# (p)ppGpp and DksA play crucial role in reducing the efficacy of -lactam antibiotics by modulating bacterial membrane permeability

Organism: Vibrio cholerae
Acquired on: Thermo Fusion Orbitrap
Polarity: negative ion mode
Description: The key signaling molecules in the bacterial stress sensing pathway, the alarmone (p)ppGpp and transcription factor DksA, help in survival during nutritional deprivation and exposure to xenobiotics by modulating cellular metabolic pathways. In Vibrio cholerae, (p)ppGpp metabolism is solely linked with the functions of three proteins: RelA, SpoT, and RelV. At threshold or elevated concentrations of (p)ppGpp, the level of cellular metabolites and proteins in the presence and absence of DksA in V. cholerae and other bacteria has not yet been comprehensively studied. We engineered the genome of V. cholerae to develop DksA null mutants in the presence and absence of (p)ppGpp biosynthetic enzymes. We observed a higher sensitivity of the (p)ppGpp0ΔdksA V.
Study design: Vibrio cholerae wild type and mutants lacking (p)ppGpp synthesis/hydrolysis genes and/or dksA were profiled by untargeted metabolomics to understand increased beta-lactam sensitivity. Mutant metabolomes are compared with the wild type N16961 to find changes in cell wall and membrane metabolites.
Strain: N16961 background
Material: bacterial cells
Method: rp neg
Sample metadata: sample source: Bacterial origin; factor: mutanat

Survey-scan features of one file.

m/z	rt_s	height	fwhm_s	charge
90.9525	780	3.8e3	12	-
73.0293	780	3.8e3	44	-
320.9534	782	5.6e3	46	-
318.9297	782	4.4e3	19	-
356.9200	784	9.0e3	62	-
438.5842	784	5.6e3	25	-
435.9062	784	4.1e3	7	-
367.9188	784	3.2e3	16	-
76.9878	784	2.7e3	11	-
482.8997	785	4.6e3	18	-
91.2348	787	3.3e3	14	-
650.8686	787	3.1e3	14	-
404.0574	787	2.9e3	19	-
354.9456	787	2.8e3	14	-
88.9879	789	4.3e3	89	-
410.9353	789	3.9e3	14	-
598.8543	789	3.5e3	20	-
338.9164	789	3.3e3	18	-
430.9286	789	3.1e3	9	-
149.0242	791	4.3e3	53	-
417.8999	791	3.9e3	11	-
203.8444	791	3.4e3	14	-
312.9128	791	3.0e3	14	-
101.0242	792	3.2e4	9	-
91.0142	792	1.5e4	22	-
406.9033	792	4.3e3	71	-
125.0242	792	3.5e3	20	-
181.9471	792	3.5e3	43	-
150.9467	792	2.8e3	9	-
548.8740	792	2.6e3	9	-
134.9878	794	1.5e4	30	-
240.9530	794	4.2e3	25	-
430.0115	794	3.8e3	30	-
292.9584	794	3.7e3	29	-
232.9445	794	3.4e3	23	-
440.9118	794	3.4e3	14	-
158.0457	794	3.2e3	22	-
107.9936	794	2.9e3	11	-
127.0763	794	2.8e3	14	-
180.8996	796	3.2e4	7	-
216.8771	796	2.8e4	7	-
170.8708	796	2.4e4	9	-
146.9233	796	2.3e4	7	-
241.8991	796	2.0e4	7	-
136.8630	796	2.0e4	43	-
141.8680	796	1.8e4	7	-
191.8550	796	1.8e4	13	-
102.9486	796	1.8e4	7	-
224.9088	796	1.7e4	9	-
188.9331	796	1.6e4	9	-
163.9287	796	1.5e4	13	-
136.9097	796	1.5e4	9	-
275.9063	796	1.4e4	7	-
185.8656	796	1.2e4	9	-
172.8678	796	1.2e4	7	-
307.8562	796	1.1e4	11	-
199.8868	796	1.1e4	13	-
114.9897	796	6.7e3	45	-
262.9118	796	4.2e3	13	-
159.8867	796	4.0e3	11	-
314.9529	796	3.5e3	38	-
164.0352	796	2.9e3	13	-
186.9339	798	5.1e3	23	-
276.9240	800	4.8e3	37	-
250.1450	800	3.9e3	14	-
204.9934	800	3.3e3	32	-
367.9066	800	2.9e3	20	-
381.9255	803	3.1e3	30	-
139.0148	803	2.6e3	11	-
200.0632	803	2.6e3	11	-
199.0976	805	4.2e3	46	-
482.8995	807	4.3e3	28	-
535.5861	807	4.0e3	29	-
219.9515	807	3.9e3	23	-
354.9455	807	3.6e3	18	-
124.0402	807	3.5e3	20	-
442.9131	807	3.0e3	9	-
146.9437	809	2.0e3	7	-
200.9653	810	4.0e3	52	-
378.8967	810	3.8e3	37	-
160.8926	810	3.2e3	9	-
142.9750	810	3.2e3	28	-
306.9441	810	3.1e3	28	-
208.9366	812	1.2e4	16	-
136.8630	812	8.8e3	21	-
383.0523	812	4.4e3	41	-
321.9045	812	3.7e3	23	-
547.8568	812	2.4e3	12	-
171.8318	814	4.3e3	57	-
327.8594	814	3.3e3	12	-
237.9077	814	3.2e3	12	-
173.5505	816	5.5e3	12	-
440.9117	816	4.9e3	11	-
678.0958	816	4.4e3	55	-
146.0458	816	3.1e3	14	-
507.8759	818	3.9e3	46	-
211.9493	818	2.6e3	16	-
254.9172	819	4.2e3	35	-
212.9292	819	3.7e3	34	-
416.8470	819	3.2e3	28	-
606.0749	821	4.0e3	48	-
262.9118	823	3.8e3	14	-
364.8963	823	3.2e3	12	-
162.8390	825	3.5e4	23	-
91.0545	825	3.4e3	27	-
135.0504	825	3.0e3	16	-
208.9365	828	1.0e4	7	-
88.0120	830	3.6e3	30	-
480.8863	830	3.4e3	11	-
